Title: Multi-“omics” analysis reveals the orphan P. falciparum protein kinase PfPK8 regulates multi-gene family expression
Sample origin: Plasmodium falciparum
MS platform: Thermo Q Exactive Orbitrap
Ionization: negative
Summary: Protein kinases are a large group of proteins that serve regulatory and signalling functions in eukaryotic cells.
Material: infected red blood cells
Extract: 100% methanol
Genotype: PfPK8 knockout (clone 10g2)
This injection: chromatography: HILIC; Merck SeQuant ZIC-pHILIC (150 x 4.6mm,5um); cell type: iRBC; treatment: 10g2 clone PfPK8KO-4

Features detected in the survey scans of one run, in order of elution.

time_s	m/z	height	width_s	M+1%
827	417.163	7.5e4	18	-
827	146.033	7.5e4	22	-
827	129.019	6.2e4	65	-
828	94.980	4.6e5	104	-
828	195.070	1.6e5	7	-
828	545.196	8.3e4	11	29
828	173.046	7.8e4	15	-
828	195.027	6.3e4	7	-
828	202.083	5.7e4	11	-
829	168.028	3.7e5	11	6
829	188.057	2.8e5	12	9
829	143.071	7.5e4	76	-
829	229.155	5.7e4	18	-
830	181.072	4.5e5	14	8
830	302.099	3.1e5	11	-
830	247.093	1.7e5	21	-
830	598.382	1.4e5	9	34
830	362.121	1.1e5	11	12
830	251.071	1.1e5	12	27
830	824.551	9.8e4	10	57
830	315.082	7.8e4	10	-
830	184.002	7.7e4	12	-
830	271.037	7.2e4	6	-
830	295.093	6.9e4	12	-
830	208.020	6.1e4	11	-
830	186.026	4.9e4	9	-
830	351.060	4.8e4	9	-
830	117.056	4.8e4	11	-
831	112.994	2.3e5	12	-
831	145.051	1.5e5	20	-
831	146.058	9.1e4	11	-
831	283.055	8.7e4	8	-
831	193.072	8.2e4	34	-
831	332.110	5.9e4	10	-
831	939.579	4.7e4	5	67
832	831.138	1.2e5	8	-
832	91.022	6.6e4	63	-
832	251.050	6.0e4	9	-
832	248.078	5.4e4	11	-
832	858.160	4.7e4	8	-
833	168.043	9.2e4	11	-
833	88.040	8.5e4	15	-
833	115.004	5.9e4	19	-
833	924.183	1.5e5	8	38
833	523.152	7.9e4	6	-
833	323.035	6.3e4	8	-
833	873.188	4.9e4	8	-
833	760.077	4.9e4	9	-
833	713.410	4.7e4	10	67
834	809.155	3.9e5	14	36
834	358.209	3.0e5	28	-
834	684.084	2.5e5	10	32
834	568.156	1.3e5	12	-
834	991.168	1.2e5	11	-
834	562.035	1.2e5	15	-
834	250.059	1.0e5	11	-
834	912.165	7.8e4	8	-
834	112.972	6.9e4	8	-
834	103.999	5.8e4	26	-
834	700.058	4.7e4	5	-
834	1005.145	4.6e4	7	-
835	243.062	2.6e5	12	-
835	265.083	1.4e5	11	-
835	248.023	1.3e5	10	-
835	1004.646	9.7e4	5	-
835	230.054	8.1e4	9	-
835	187.072	6.9e4	9	-
835	115.051	6.2e4	10	-
836	232.046	2.4e5	11	-
836	964.160	1.0e5	14	-
836	340.126	9.3e4	12	-
836	430.042	7.7e4	10	-
836	573.252	5.8e4	11	-
837	306.090	3.1e5	6	-
837	408.012	7.3e4	8	-
837	992.171	7.2e4	10	-
837	610.136	6.2e4	5	-
837	146.025	5.5e4	6	-
838	306.030	4.1e5	5	-
838	1147.197	3.3e5	10	100
838	608.138	2.7e5	14	-
838	662.602	9.6e4	10	-
840	151.021	1.6e5	7	-
840	165.526	1.0e5	13	-
840	107.801	5.7e4	14	-
841	121.041	1.8e5	19	-
841	150.525	1.2e5	10	-
841	410.027	1.0e5	9	-
842	971.188	4.3e5	14	31
842	969.688	3.0e5	11	-
842	661.984	3.0e5	16	-
842	662.195	2.7e5	11	-
842	107.690	1.5e5	15	-
842	348.105	1.1e5	7	-
842	369.987	1.0e5	12	-
842	698.079	8.1e4	11	-
842	609.140	7.6e4	13	-
842	540.009	5.5e4	12	-
843	665.110	3.3e5	13	-
843	469.064	1.4e5	14	-
